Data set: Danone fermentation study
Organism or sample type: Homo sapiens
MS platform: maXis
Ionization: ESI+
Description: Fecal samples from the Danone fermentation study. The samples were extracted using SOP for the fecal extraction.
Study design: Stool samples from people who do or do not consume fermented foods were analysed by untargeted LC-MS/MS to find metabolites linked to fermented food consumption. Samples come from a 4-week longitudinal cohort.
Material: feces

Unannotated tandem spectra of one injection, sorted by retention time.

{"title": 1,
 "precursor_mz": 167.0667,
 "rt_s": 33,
 "x": [84.9599, 89.0637, 102.9750, 120.0800, 121.0841, 125.9836, 131.0552, 143.9976, 163.0272, 167.0686],
 "int": [377, 95, 95, 999, 216, 127, 100, 211, 148, 474]}

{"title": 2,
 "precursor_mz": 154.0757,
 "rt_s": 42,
 "x": [97.0673, 105.0348, 109.0692, 112.0830, 125.0581, 127.0409, 130.0501, 142.0511, 143.0735, 154.0760],
 "int": [87, 93, 146, 76, 93, 79, 84, 108, 105, 999]}

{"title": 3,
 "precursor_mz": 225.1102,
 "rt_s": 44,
 "x": [105.0346, 109.1025, 138.9657, 159.9688, 164.1189, 168.0656, 182.1247, 184.9833, 206.0185, 225.1102],
 "int": [250, 87, 79, 322, 79, 138, 87, 79, 107, 999]}

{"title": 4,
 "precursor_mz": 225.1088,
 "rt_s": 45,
 "x": [105.0324, 116.9993, 146.0262, 159.9686, 168.0738, 181.9661, 206.0794, 207.1350, 216.0617, 225.1088],
 "int": [102, 115, 115, 124, 130, 156, 150, 134, 118, 999]}

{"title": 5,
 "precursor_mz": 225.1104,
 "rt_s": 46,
 "x": [89.0620, 105.0320, 132.0451, 139.0802, 141.0619, 150.9802, 177.0590, 202.0924, 209.0420, 225.1093],
 "int": [78, 155, 109, 75, 83, 91, 78, 88, 127, 999]}

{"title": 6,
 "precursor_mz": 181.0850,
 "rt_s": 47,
 "x": [113.9633, 134.0614, 136.0828, 141.9625, 150.0453, 157.9808, 159.9680, 161.0619, 164.9841, 181.0834],
 "int": [110, 66, 94, 110, 74, 89, 285, 79, 79, 999]}

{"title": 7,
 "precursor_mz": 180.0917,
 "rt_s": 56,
 "x": [83.0855, 125.0973, 135.0760, 137.0284, 153.0687, 162.0701, 165.0809, 167.0448, 171.0855, 180.0915],
 "int": [158, 57, 63, 53, 59, 78, 51, 61, 999, 645]}

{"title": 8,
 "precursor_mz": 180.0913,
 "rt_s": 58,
 "x": [125.0916, 144.0609, 153.0779, 162.0830, 168.0513, 170.0717, 171.0876, 173.0542, 176.8756, 180.0905],
 "int": [88, 76, 52, 132, 50, 46, 999, 45, 60, 826]}

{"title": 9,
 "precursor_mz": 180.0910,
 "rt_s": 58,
 "x": [105.0325, 118.0481, 124.0588, 125.0966, 127.0530, 144.0638, 151.0727, 162.0763, 171.0852, 180.0907],
 "int": [43, 87, 40, 136, 61, 52, 56, 54, 780, 999]}

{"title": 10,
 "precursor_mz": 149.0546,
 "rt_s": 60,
 "x": [84.0447, 95.0513, 105.0333, 106.0235, 107.0864, 108.9573, 114.8860],
 "int": [35, 60, 999, 55, 55, 49, 42]}

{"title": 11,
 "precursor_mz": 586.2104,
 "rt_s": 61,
 "x": [105.0351, 170.9897, 236.9756, 257.1035, 337.1039, 347.0061, 395.0229, 427.1121, 442.1083, 489.1418],
 "int": [110, 120, 160, 114, 999, 107, 120, 230, 147, 130]}

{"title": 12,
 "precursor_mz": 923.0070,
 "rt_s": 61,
 "x": [247.9339, 321.9295, 433.9413, 453.9517, 565.9617, 677.9719, 678.9774, 789.9903, 790.9897, 923.0144],
 "int": [114, 178, 82, 104, 209, 363, 84, 591, 74, 999]}

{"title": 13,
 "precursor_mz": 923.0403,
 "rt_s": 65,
 "x": [229.9225, 245.9363, 247.9330, 319.9365, 321.9295, 453.9467, 565.9650, 677.9757, 789.9908, 790.9960],
 "int": [124, 124, 248, 114, 239, 127, 318, 572, 999, 225]}

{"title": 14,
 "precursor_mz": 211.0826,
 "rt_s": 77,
 "x": [77.0081, 95.0546, 105.0332, 149.0109, 149.0595, 150.0657, 152.0088, 181.0475, 193.1283, 211.0820],
 "int": [72, 79, 236, 100, 999, 134, 88, 100, 79, 317]}

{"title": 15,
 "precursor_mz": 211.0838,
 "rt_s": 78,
 "x": [105.0134, 105.0362, 107.9332, 149.0615, 150.0689, 170.9118, 195.1020, 196.0452, 206.0062, 211.0857],
 "int": [74, 265, 86, 999, 157, 83, 130, 65, 99, 749]}

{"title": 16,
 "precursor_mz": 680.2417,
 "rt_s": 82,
 "x": [337.0415, 337.1038, 338.1084, 365.1367, 366.1397, 406.8672, 408.7736],
 "int": [31, 468, 119, 999, 242, 34, 31]}

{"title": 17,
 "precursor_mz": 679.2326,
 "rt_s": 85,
 "x": [139.0411, 187.9777, 229.0462, 311.1196, 337.1068, 338.1171, 350.9536, 365.1356, 366.1380, 438.9869],
 "int": [36, 32, 35, 38, 509, 91, 33, 999, 226, 34]}

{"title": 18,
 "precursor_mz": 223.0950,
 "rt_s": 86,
 "x": [105.0335, 133.9714, 136.9287, 152.9542, 154.9392, 163.0297, 175.9835, 178.1239, 195.0450, 223.0926],
 "int": [109, 55, 61, 57, 59, 113, 52, 64, 54, 999]}

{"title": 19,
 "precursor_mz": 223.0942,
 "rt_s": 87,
 "x": [86.0964, 133.1034, 137.0981, 165.0060, 184.9406, 195.0573, 198.9643, 205.0963, 218.9616, 223.0967],
 "int": [51, 77, 92, 51, 56, 67, 41, 67, 63, 999]}

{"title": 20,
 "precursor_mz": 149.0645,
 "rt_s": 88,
 "x": [100.0413, 105.0353, 105.0724, 107.9432, 115.0079, 129.0261, 130.9686, 132.0031, 134.9405, 135.0502],
 "int": [113, 999, 87, 81, 90, 93, 67, 156, 87, 81]}

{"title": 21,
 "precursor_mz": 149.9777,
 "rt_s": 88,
 "x": [78.0452, 105.0324, 106.0382, 107.0859, 112.0364, 113.9616, 132.0023, 140.0582, 147.0549, 149.9772],
 "int": [131, 999, 163, 103, 182, 107, 341, 159, 126, 915]}

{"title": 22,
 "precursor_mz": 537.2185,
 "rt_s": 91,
 "x": [85.0611, 223.0918, 225.1066, 337.0508, 337.1037, 338.1063, 339.1100, 366.1629, 511.0111, 515.1981],
 "int": [43, 53, 267, 75, 999, 243, 73, 52, 50, 44]}

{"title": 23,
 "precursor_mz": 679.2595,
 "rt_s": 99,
 "x": [143.8618, 169.8749, 337.1047, 338.0362, 338.1120, 355.0735, 365.1378, 366.1431, 367.1400, 541.2404],
 "int": [39, 33, 452, 30, 189, 40, 999, 136, 30, 33]}

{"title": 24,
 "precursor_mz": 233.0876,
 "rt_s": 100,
 "x": [105.0353, 109.0985, 130.9515, 131.0025, 160.9825, 167.9480, 199.1456, 205.0668, 209.0256, 215.0227],
 "int": [999, 312, 412, 325, 325, 375, 449, 325, 312, 849]}

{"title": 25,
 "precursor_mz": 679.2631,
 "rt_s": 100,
 "x": [243.0970, 292.1355, 312.1389, 337.1054, 338.1110, 339.1062, 365.1367, 366.1443],
 "int": [36, 31, 33, 409, 66, 45, 999, 146]}

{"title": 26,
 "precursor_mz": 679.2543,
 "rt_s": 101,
 "x": [337.1053, 338.1094, 339.0954, 365.1377, 366.1399, 367.1429, 615.9722],
 "int": [580, 99, 32, 999, 240, 59, 30]}

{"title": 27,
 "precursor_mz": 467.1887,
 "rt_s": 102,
 "x": [105.0333, 139.0393, 221.0114, 255.0578, 269.0943, 313.0505, 337.0587, 360.0823, 403.9160, 467.1894],
 "int": [117, 220, 114, 79, 79, 73, 76, 84, 73, 999]}

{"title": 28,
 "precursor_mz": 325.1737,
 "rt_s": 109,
 "x": [189.1039, 196.9887, 198.1143, 207.1102, 225.1323, 229.1499, 251.0686, 277.0583, 307.2713, 325.1740],
 "int": [100, 80, 80, 279, 83, 70, 80, 78, 88, 999]}

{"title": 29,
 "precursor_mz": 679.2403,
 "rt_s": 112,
 "x": [185.0858, 337.1057, 338.1098, 365.1363, 366.1407, 367.1388, 391.0555],
 "int": [37, 589, 80, 999, 188, 43, 31]}

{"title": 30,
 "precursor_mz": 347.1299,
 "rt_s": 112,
 "x": [125.0579, 140.0695, 153.0572, 154.0653, 178.0744, 185.0804, 186.0856, 225.0795, 304.8708, 308.0779],
 "int": [154, 45, 345, 57, 42, 999, 120, 43, 44, 52]}

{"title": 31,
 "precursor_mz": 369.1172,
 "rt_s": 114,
 "x": [85.1021, 128.0733, 155.0654, 159.0396, 190.9799, 196.1166, 227.1275, 282.0956, 367.1491, 369.1201],
 "int": [96, 114, 93, 121, 114, 93, 93, 99, 167, 999]}

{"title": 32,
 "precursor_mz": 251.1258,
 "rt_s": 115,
 "x": [109.0432, 143.1129, 145.0154, 185.0814, 192.0508, 208.1010, 209.0840, 233.0442, 244.8856, 251.1232],
 "int": [82, 75, 84, 103, 82, 80, 82, 71, 90, 999]}

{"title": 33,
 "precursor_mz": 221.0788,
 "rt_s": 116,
 "x": [86.0353, 105.0316, 108.0477, 132.0804, 158.0574, 185.0873, 191.0738, 193.0759, 212.1039, 221.0763],
 "int": [83, 192, 97, 74, 69, 52, 137, 74, 83, 999]}

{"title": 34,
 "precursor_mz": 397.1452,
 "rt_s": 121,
 "x": [111.0428, 132.0045, 149.0600, 209.0812, 239.8949, 255.1644, 337.0802, 338.1271, 371.0892, 397.1478],
 "int": [97, 131, 137, 222, 120, 100, 108, 88, 102, 999]}

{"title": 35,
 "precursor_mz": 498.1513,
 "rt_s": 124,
 "x": [125.0602, 133.0504, 153.0544, 185.0810, 186.0860, 209.0785, 227.0918, 281.1048, 351.0986, 498.1473],
 "int": [70, 87, 87, 999, 80, 149, 78, 126, 83, 546]}

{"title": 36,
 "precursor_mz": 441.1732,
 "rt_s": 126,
 "x": [149.0586, 159.0853, 163.0711, 204.0793, 239.0692, 253.9243, 254.1074, 255.1134, 439.1680, 441.1738],
 "int": [72, 53, 47, 127, 60, 48, 52, 50, 55, 999]}

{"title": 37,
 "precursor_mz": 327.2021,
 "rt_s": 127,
 "x": [89.0595, 133.0870, 134.0896, 177.1154, 240.1266, 283.1706, 289.8846, 305.0298, 325.0414, 327.1991],
 "int": [526, 921, 73, 380, 61, 145, 71, 61, 60, 999]}

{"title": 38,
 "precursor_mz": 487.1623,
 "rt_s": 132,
 "x": [149.0570, 195.0493, 208.1050, 209.0773, 241.1358, 261.0642, 301.0720, 302.0801, 303.0695, 395.1115],
 "int": [61, 66, 79, 422, 113, 89, 999, 204, 204, 62]}

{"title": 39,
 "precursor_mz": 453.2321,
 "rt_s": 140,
 "x": [149.0613, 292.1721, 369.9702, 391.0483, 395.1789, 411.0857, 435.2190, 436.2208, 451.1893, 453.2329],
 "int": [137, 88, 79, 77, 77, 82, 329, 190, 93, 999]}

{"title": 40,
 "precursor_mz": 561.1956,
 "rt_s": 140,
 "x": [197.0147, 222.0636, 241.2836, 272.0461, 281.1347, 337.1069, 400.1481, 433.1113, 497.1567, 561.1979],
 "int": [70, 57, 44, 47, 79, 82, 86, 47, 52, 999]}

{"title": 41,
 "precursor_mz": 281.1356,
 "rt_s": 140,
 "x": [86.0937, 124.0873, 131.0852, 135.1183, 149.0245, 164.1302, 223.1338, 263.1311, 265.1432, 281.1347],
 "int": [91, 124, 109, 98, 109, 156, 94, 156, 421, 999]}

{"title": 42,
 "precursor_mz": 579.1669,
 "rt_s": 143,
 "x": [179.9962, 265.1084, 265.1423, 267.1200, 267.1546, 337.1038, 338.1083, 365.1333, 366.1485, 579.1676],
 "int": [80, 82, 143, 251, 999, 568, 155, 237, 170, 629]}

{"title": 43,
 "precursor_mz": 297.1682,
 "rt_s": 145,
 "x": [104.1148, 105.0359, 122.0992, 125.0072, 167.0676, 176.0731, 218.0484, 241.0363, 295.1478, 297.1678],
 "int": [103, 98, 110, 101, 110, 93, 96, 98, 83, 999]}

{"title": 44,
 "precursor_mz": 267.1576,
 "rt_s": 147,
 "x": [161.1401, 163.1158, 197.0135, 202.9906, 240.0484, 247.0859, 249.1149, 249.1501, 250.1581, 267.1579],
 "int": [21, 23, 25, 26, 22, 31, 73, 57, 38, 999]}

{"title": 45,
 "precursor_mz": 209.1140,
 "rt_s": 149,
 "x": [95.0528, 106.0385, 148.0765, 149.0617, 162.0962, 165.1317, 166.0892, 181.0363, 190.0881, 209.1152],
 "int": [57, 74, 153, 132, 58, 92, 63, 61, 58, 999]}

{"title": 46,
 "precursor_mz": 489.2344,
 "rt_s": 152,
 "x": [219.0640, 223.0736, 259.1022, 267.1556, 297.1097, 369.0317, 455.1944, 471.2312, 487.2582, 489.2330],
 "int": [37, 34, 37, 44, 113, 34, 31, 73, 32, 999]}

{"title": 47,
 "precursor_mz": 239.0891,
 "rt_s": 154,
 "x": [83.0859, 105.0331, 134.1020, 165.0945, 215.0566, 223.0681, 228.0183, 233.8933, 235.0763, 239.0875],
 "int": [83, 80, 121, 160, 136, 89, 77, 83, 100, 999]}

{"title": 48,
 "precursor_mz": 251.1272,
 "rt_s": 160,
 "x": [99.0793, 117.0730, 129.0676, 161.1066, 164.1189, 176.0367, 189.0005, 205.0553, 207.0417, 251.1263],
 "int": [71, 103, 82, 138, 91, 82, 71, 126, 150, 999]}

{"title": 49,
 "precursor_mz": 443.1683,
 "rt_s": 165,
 "x": [233.0801, 234.1165, 252.1182, 270.9483, 326.9854, 334.1017, 365.1302, 432.1976, 441.2216, 443.1717],
 "int": [153, 53, 55, 55, 55, 58, 58, 66, 162, 999]}

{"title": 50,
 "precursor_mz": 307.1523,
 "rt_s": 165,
 "x": [99.0474, 164.0730, 170.1757, 179.0819, 181.0495, 193.0689, 231.1247, 244.1089, 289.1602, 307.1541],
 "int": [92, 123, 97, 102, 126, 109, 102, 90, 116, 999]}

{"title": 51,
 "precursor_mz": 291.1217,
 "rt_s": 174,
 "x": [101.0987, 127.0790, 176.0754, 186.0656, 216.1016, 231.0698, 247.0802, 249.1098, 273.0605, 291.1206],
 "int": [239, 118, 81, 99, 83, 83, 89, 89, 102, 999]}

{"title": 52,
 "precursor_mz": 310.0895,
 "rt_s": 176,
 "x": [93.0972, 116.9759, 128.9901, 161.0592, 249.1113, 251.1310, 263.0850, 291.1581, 308.1547, 310.0903],
 "int": [325, 325, 333, 455, 333, 325, 682, 349, 528, 999]}

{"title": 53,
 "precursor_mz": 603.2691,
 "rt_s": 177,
 "x": [209.0473, 227.0598, 245.0700, 246.0746, 263.0811, 264.0811, 415.1649, 416.1678, 417.1662, 433.1743],
 "int": [44, 212, 372, 37, 462, 47, 999, 170, 34, 58]}

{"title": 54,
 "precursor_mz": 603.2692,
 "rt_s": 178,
 "x": [167.0712, 209.0533, 227.0623, 245.0702, 246.0723, 263.0806, 395.2022, 415.1631, 416.1682, 433.1823],
 "int": [35, 53, 108, 308, 38, 487, 60, 999, 185, 53]}

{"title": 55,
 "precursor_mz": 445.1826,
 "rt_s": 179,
 "x": [131.0443, 145.0496, 181.0548, 233.0834, 317.1516, 346.0929, 355.1713, 443.1282, 443.2357, 445.1861],
 "int": [97, 103, 90, 148, 103, 95, 95, 100, 245, 999]}

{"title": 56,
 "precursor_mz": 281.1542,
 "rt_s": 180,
 "x": [107.0490, 133.0662, 147.0807, 158.9990, 177.0057, 187.1133, 188.1169, 267.0558, 268.0968, 281.1566],
 "int": [983, 476, 368, 232, 257, 442, 322, 232, 999, 888]}

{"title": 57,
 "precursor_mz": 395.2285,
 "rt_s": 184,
 "x": [89.0588, 133.0862, 144.0758, 166.0894, 177.1128, 188.1037, 210.1147, 272.1351, 393.1898, 393.2189],
 "int": [999, 505, 358, 443, 780, 408, 348, 194, 178, 295]}

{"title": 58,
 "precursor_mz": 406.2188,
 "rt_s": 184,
 "x": [89.0564, 133.0869, 144.0784, 188.1008, 260.1564, 355.0721, 397.1004, 403.7113, 404.1380, 406.2172],
 "int": [131, 122, 92, 103, 76, 60, 58, 219, 74, 999]}

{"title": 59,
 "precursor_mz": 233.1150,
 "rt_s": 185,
 "x": [159.0734, 160.9922, 183.0726, 193.0602, 197.0129, 209.0652, 218.0750, 221.0941, 226.8979, 233.1169],
 "int": [134, 93, 110, 96, 139, 145, 116, 110, 87, 999]}

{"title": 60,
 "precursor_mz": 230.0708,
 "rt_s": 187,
 "x": [105.0334, 149.0597, 150.0637, 160.9902, 179.0025, 181.0397, 197.0126, 207.0550, 215.0222, 230.0706],
 "int": [698, 150, 102, 82, 151, 64, 200, 82, 360, 999]}

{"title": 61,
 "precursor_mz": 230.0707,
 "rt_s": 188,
 "x": [105.0337, 106.0373, 149.0607, 150.0626, 160.9918, 179.0014, 181.0390, 197.0129, 215.0228, 230.0707],
 "int": [646, 85, 130, 115, 79, 131, 75, 351, 398, 999]}

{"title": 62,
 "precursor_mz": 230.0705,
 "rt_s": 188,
 "x": [105.0333, 106.0365, 149.0596, 150.0629, 160.9905, 179.0011, 197.0120, 207.0546, 215.0232, 230.0711],
 "int": [536, 57, 193, 127, 82, 134, 175, 89, 262, 999]}

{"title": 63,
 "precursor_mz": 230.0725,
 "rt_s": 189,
 "x": [105.0331, 106.0384, 149.0609, 150.0624, 160.9934, 179.0019, 197.0116, 215.0235, 225.0654, 230.0704],
 "int": [677, 180, 248, 207, 149, 304, 382, 414, 125, 999]}

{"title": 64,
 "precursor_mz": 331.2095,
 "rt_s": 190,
 "x": [137.0588, 149.0597, 150.0613, 160.0591, 194.0156, 230.0710, 255.1084, 304.0453, 329.1964, 331.2100],
 "int": [24, 661, 48, 30, 26, 41, 44, 25, 80, 999]}

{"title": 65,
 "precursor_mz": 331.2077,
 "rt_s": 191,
 "x": [105.0343, 149.0591, 150.0628, 151.0649, 165.0555, 227.1137, 230.0734, 267.1052, 329.1904, 331.2101],
 "int": [51, 811, 59, 33, 45, 43, 65, 35, 80, 999]}

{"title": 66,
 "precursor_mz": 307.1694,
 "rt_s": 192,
 "x": [124.0750, 138.0912, 150.0570, 188.1064, 202.0875, 202.1205, 289.1537, 290.1555, 305.1358, 307.1703],
 "int": [192, 245, 681, 179, 182, 215, 999, 347, 225, 672]}

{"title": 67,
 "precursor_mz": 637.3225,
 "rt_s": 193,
 "x": [271.1454, 284.1574, 337.1031, 343.1657, 344.1730, 345.1765, 346.1768, 469.2593, 512.2270, 637.3236],
 "int": [37, 35, 34, 380, 542, 83, 35, 115, 46, 999]}

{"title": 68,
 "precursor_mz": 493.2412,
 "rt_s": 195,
 "x": [89.0579, 133.0828, 166.0873, 177.1139, 210.1134, 233.0795, 475.2369, 483.2757, 491.2601, 493.2480],
 "int": [364, 299, 340, 271, 319, 251, 999, 501, 917, 615]}

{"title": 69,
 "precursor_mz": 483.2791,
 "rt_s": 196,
 "x": [89.0597, 133.0854, 144.0787, 166.0893, 177.1112, 185.0858, 210.1142, 221.1399, 276.1565, 361.1875],
 "int": [999, 934, 395, 520, 270, 196, 274, 238, 268, 696]}

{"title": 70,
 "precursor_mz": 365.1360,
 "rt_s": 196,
 "x": [177.0284, 179.0007, 215.0210, 221.1246, 222.1086, 251.1264, 292.1606, 347.1835, 363.1794, 365.1364],
 "int": [32, 26, 41, 24, 22, 29, 21, 22, 35, 999]}

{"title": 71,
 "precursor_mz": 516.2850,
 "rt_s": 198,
 "x": [89.0583, 109.1004, 135.1181, 175.1497, 193.1617, 211.1699, 212.1737, 307.1099, 514.2900, 516.2867],
 "int": [90, 222, 206, 150, 203, 999, 219, 83, 88, 981]}

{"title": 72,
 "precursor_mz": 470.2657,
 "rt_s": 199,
 "x": [126.0876, 150.0638, 233.0795, 261.1073, 263.1223, 345.1788, 346.1797, 366.6506, 386.2642, 470.2678],
 "int": [203, 124, 117, 152, 124, 999, 299, 91, 91, 887]}

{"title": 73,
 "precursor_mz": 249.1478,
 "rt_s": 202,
 "x": [93.0674, 166.0544, 171.0257, 189.1668, 191.0210, 193.0787, 215.0220, 219.0762, 239.1140, 249.1467],
 "int": [74, 74, 74, 85, 88, 106, 100, 106, 109, 999]}

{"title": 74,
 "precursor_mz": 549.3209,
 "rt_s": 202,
 "x": [89.0591, 133.0871, 166.0906, 177.1119, 221.1387, 232.1284, 233.0796, 337.1058, 338.1064, 549.3182],
 "int": [149, 115, 51, 61, 70, 79, 57, 999, 143, 46]}

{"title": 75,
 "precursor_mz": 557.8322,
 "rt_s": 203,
 "x": [89.0600, 124.0767, 133.0844, 146.0964, 221.1339, 232.1351, 549.3392, 550.8289, 555.2257, 557.8329],
 "int": [412, 220, 516, 225, 313, 324, 351, 269, 379, 999]}

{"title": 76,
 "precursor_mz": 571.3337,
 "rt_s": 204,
 "x": [89.0604, 133.0852, 144.0780, 166.0898, 177.1119, 188.1042, 210.1158, 233.0748, 254.1458, 365.1361],
 "int": [774, 999, 312, 250, 649, 486, 228, 242, 421, 557]}

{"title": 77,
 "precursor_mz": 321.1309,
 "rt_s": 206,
 "x": [105.0345, 123.0807, 123.8480, 177.0971, 178.0845, 181.9870, 206.2456, 215.1054, 224.1174, 321.1309],
 "int": [110, 48, 69, 50, 62, 47, 60, 68, 56, 999]}

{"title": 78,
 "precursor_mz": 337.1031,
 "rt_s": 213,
 "x": [94.1264, 107.0472, 179.0068, 213.1103, 279.0879, 326.1580, 326.6697, 335.1820, 335.2218, 337.1044],
 "int": [7, 8, 8, 7, 8, 25, 13, 14, 14, 999]}

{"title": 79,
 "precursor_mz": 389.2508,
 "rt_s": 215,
 "x": [121.0654, 149.0242, 201.0525, 259.0465, 262.3266, 371.1100, 387.1494, 387.1920, 387.2440, 389.2512],
 "int": [29, 38, 19, 22, 27, 19, 33, 26, 48, 999]}

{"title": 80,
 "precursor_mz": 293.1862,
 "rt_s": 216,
 "x": [126.0923, 150.0925, 157.0855, 168.1015, 169.1035, 209.1150, 247.0922, 275.1917, 291.1583, 293.1821],
 "int": [148, 135, 117, 999, 82, 93, 175, 100, 122, 620]}

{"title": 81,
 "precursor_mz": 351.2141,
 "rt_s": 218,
 "x": [99.0415, 125.0620, 137.0262, 193.1203, 211.1359, 230.0492, 297.2244, 333.2072, 349.1966, 351.2164],
 "int": [33, 21, 22, 27, 23, 20, 21, 43, 197, 999]}

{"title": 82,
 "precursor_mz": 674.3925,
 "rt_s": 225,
 "x": [257.1285, 343.1688, 344.1722, 365.1388, 424.2191, 425.2269, 549.3038, 550.3123, 672.3749, 674.3937],
 "int": [79, 46, 46, 91, 170, 75, 186, 107, 76, 999]}

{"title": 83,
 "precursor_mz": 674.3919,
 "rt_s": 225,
 "x": [257.1291, 337.1053, 343.1652, 365.1381, 424.2223, 425.2229, 549.3088, 550.3111, 672.3783, 674.3911],
 "int": [66, 33, 33, 48, 163, 33, 178, 70, 38, 999]}

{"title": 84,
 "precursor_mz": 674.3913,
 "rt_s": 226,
 "x": [257.1271, 337.1068, 343.1637, 365.1335, 423.2175, 424.2242, 425.2245, 549.3065, 550.3132, 674.3906],
 "int": [55, 61, 23, 50, 50, 158, 49, 199, 32, 999]}

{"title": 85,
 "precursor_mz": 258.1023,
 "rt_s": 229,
 "x": [95.0887, 105.0326, 163.0755, 164.0778, 165.0802, 179.0006, 197.0105, 205.1121, 229.7565, 258.1041],
 "int": [90, 194, 188, 395, 87, 126, 266, 90, 99, 999]}

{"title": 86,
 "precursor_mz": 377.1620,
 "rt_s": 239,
 "x": [145.0682, 149.0585, 160.9899, 197.0104, 197.0843, 206.0923, 215.0239, 258.1016, 259.1029, 313.0978],
 "int": [34, 48, 39, 76, 43, 34, 112, 999, 61, 51]}

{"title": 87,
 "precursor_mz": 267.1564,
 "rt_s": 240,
 "x": [105.0327, 149.0581, 164.0785, 174.0739, 198.0715, 223.0400, 227.0646, 249.1442, 253.0085, 267.1572],
 "int": [102, 94, 57, 59, 87, 59, 64, 102, 78, 999]}

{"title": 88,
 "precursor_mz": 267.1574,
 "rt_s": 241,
 "x": [81.0337, 97.0644, 99.0798, 123.1128, 139.1130, 195.1165, 219.1573, 225.0931, 225.1110, 267.1578],
 "int": [43, 54, 78, 55, 47, 48, 51, 47, 72, 999]}

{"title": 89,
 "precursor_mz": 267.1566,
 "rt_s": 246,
 "x": [99.0450, 109.0652, 121.0653, 136.9910, 143.1108, 158.0560, 161.1397, 209.1208, 226.0316, 267.1559],
 "int": [92, 44, 49, 60, 42, 52, 46, 54, 56, 999]}

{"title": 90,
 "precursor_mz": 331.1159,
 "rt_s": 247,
 "x": [105.0338, 145.1636, 149.0593, 151.1097, 155.1086, 173.9041, 188.0820, 291.1508, 313.1803, 331.1183],
 "int": [71, 31, 999, 73, 33, 35, 36, 39, 45, 915]}

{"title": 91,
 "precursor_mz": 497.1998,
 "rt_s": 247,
 "x": [259.0953, 260.0945, 261.1105, 262.1148, 377.1534, 495.2283, 497.1985],
 "int": [999, 157, 670, 72, 31, 43, 239]}

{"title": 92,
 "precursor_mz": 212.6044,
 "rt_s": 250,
 "x": [105.0332, 133.1025, 141.0945, 149.0597, 150.0449, 189.0954, 190.8439, 200.7755, 205.0367, 211.0651],
 "int": [458, 135, 109, 999, 99, 90, 102, 115, 96, 186]}

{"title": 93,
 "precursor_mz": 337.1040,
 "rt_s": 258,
 "x": [120.0876, 143.0905, 166.1343, 226.1590, 228.2061, 307.0995, 335.1282, 335.1743, 335.2181, 337.1055],
 "int": [9, 7, 7, 21, 8, 7, 8, 11, 16, 999]}

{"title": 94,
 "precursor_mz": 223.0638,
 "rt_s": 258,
 "x": [105.0309, 136.9276, 190.9868, 191.0048, 193.0744, 194.9955, 197.0114, 208.9968, 210.0072, 223.0625],
 "int": [267, 279, 453, 546, 395, 325, 546, 279, 279, 999]}

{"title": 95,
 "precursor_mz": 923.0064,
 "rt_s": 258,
 "x": [245.9389, 247.9331, 321.9279, 433.9453, 453.9466, 565.9631, 677.9764, 678.9716, 789.9901, 923.0137],
 "int": [94, 193, 114, 93, 98, 177, 450, 83, 616, 999]}

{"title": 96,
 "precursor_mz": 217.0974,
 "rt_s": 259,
 "x": [105.0280, 128.0675, 179.0058, 184.0932, 184.8767, 193.0878, 199.0959, 204.0532, 210.8985, 217.0988],
 "int": [146, 62, 104, 71, 87, 60, 80, 171, 69, 999]}

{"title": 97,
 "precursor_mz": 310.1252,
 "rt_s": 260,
 "x": [100.0207, 116.0174, 118.0325, 166.9575, 184.9662, 197.9996, 223.0170, 275.2002, 293.2048, 310.1213],
 "int": [322, 395, 267, 999, 94, 82, 246, 71, 78, 252]}

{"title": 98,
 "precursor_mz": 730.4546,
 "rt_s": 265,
 "x": [313.1924, 343.1685, 478.2660, 479.2792, 480.2827, 605.3702, 606.3726, 607.3717, 728.4364, 730.4559],
 "int": [64, 42, 30, 51, 103, 242, 74, 32, 48, 999]}

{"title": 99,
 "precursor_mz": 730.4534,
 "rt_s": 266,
 "x": [313.1931, 478.2685, 479.2771, 480.2849, 481.2881, 605.3710, 606.3663, 728.3726, 728.4333, 730.4549],
 "int": [72, 48, 88, 165, 54, 219, 80, 25, 64, 999]}

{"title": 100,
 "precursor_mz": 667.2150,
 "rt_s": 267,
 "x": [337.1054, 338.1090, 353.1003, 354.1043],
 "int": [466, 135, 999, 243]}

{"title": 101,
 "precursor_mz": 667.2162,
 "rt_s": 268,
 "x": [337.0578, 337.1050, 338.1084, 347.1935, 351.2144, 353.0597, 353.1021, 354.1047, 355.1080],
 "int": [37, 581, 106, 35, 35, 54, 999, 181, 45]}

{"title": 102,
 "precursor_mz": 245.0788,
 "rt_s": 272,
 "x": [97.0672, 131.0360, 190.0930, 197.0102, 202.7714, 203.1194, 215.1190, 242.1361, 243.2881, 245.0811],
 "int": [45, 40, 36, 37, 36, 43, 43, 151, 40, 999]}

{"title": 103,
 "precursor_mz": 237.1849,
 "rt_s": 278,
 "x": [105.0336, 117.0891, 127.1132, 133.1005, 137.1031, 143.1207, 151.1134, 159.1198, 163.0752, 237.1875],
 "int": [297, 137, 193, 134, 104, 98, 656, 137, 999, 513]}

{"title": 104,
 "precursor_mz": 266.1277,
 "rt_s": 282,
 "x": [89.0221, 154.0040, 163.0098, 182.0345, 191.0396, 201.0417, 210.0654, 219.0581, 237.0644, 238.0983],
 "int": [636, 884, 951, 999, 716, 382, 926, 585, 630, 748]}

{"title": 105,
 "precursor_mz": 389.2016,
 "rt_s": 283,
 "x": [140.0079, 149.0587, 163.0066, 210.0713, 219.0567, 237.0625, 238.0984, 265.0599, 266.1267, 349.1176],
 "int": [129, 124, 212, 278, 239, 209, 297, 127, 999, 281]}

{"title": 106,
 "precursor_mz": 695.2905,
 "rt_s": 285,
 "x": [131.0479, 253.1527, 260.0524, 351.2176, 600.2794, 630.1792, 635.2720, 636.2706, 693.3686, 695.2933],
 "int": [106, 192, 98, 159, 131, 103, 275, 116, 106, 999]}

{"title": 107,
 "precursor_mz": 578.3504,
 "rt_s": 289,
 "x": [227.1248, 261.1098, 262.1113, 267.1573, 337.1053, 338.1073, 365.1339, 401.2228, 458.0203, 578.3513],
 "int": [142, 472, 105, 103, 999, 118, 205, 103, 105, 172]}

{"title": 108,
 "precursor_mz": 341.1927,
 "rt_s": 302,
 "x": [105.0321, 122.1404, 161.0390, 163.0754, 237.0498, 279.1950, 319.1593, 339.1104, 339.1829, 341.1971],
 "int": [313, 66, 58, 999, 77, 65, 70, 131, 82, 505]}

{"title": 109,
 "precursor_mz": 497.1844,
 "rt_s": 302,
 "x": [129.0510, 233.0797, 259.0945, 261.1101, 277.0676, 278.0656, 375.1440, 376.1435, 495.2689, 497.1793],
 "int": [67, 23, 20, 67, 128, 44, 100, 34, 39, 999]}

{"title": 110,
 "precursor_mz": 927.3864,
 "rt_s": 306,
 "x": [131.0857, 677.9696, 678.9800, 790.9967, 867.3535, 868.3724, 923.0106, 924.0132, 925.0293, 927.3873],
 "int": [55, 80, 115, 91, 218, 59, 796, 351, 56, 999]}

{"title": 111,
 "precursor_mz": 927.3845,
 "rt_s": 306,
 "x": [247.1470, 365.2119, 627.2855, 790.9797, 807.3470, 867.3643, 868.3745, 923.0129, 924.0126, 927.3848],
 "int": [84, 66, 103, 79, 75, 225, 83, 671, 240, 999]}

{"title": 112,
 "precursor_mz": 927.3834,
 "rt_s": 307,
 "x": [365.2141, 678.9764, 747.3198, 790.9960, 807.3373, 867.3562, 868.3630, 923.0132, 924.0173, 927.3829],
 "int": [37, 41, 64, 36, 45, 197, 92, 655, 179, 999]}

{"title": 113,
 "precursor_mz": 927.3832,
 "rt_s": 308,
 "x": [245.9341, 507.2380, 747.3124, 790.9918, 807.3478, 867.3629, 868.3671, 923.0139, 924.0147, 927.3858],
 "int": [54, 95, 61, 70, 70, 145, 61, 791, 205, 999]}

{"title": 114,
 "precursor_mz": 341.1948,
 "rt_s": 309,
 "x": [105.0323, 130.0586, 163.0761, 214.0909, 218.1252, 256.3127, 267.0601, 269.1359, 339.1090, 341.1935],
 "int": [143, 40, 502, 35, 35, 35, 35, 65, 187, 999]}

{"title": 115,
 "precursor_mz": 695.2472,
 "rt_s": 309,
 "x": [291.1966, 335.2120, 337.1057, 338.1073, 341.1834, 353.0800, 365.1390, 381.1315, 382.1308, 692.3976],
 "int": [40, 37, 293, 89, 53, 37, 63, 999, 212, 40]}

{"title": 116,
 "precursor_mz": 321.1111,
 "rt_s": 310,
 "x": [89.0217, 95.0835, 105.0319, 106.0391, 247.0613, 263.0762, 280.1491, 295.1610, 319.1877, 321.1127],
 "int": [77, 116, 143, 116, 77, 84, 99, 92, 87, 999]}

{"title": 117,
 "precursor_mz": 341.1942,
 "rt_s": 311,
 "x": [95.0125, 105.0335, 163.0754, 269.1357, 285.1296, 292.1496, 299.1915, 325.2543, 339.1141, 341.1894],
 "int": [74, 398, 999, 102, 91, 76, 102, 74, 226, 787]}

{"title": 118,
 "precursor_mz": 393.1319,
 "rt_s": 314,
 "x": [105.0357, 116.0596, 147.1213, 149.0879, 154.9327, 176.9450, 293.1689, 351.0789, 357.2832, 393.1316],
 "int": [89, 92, 119, 92, 106, 126, 150, 109, 102, 999]}
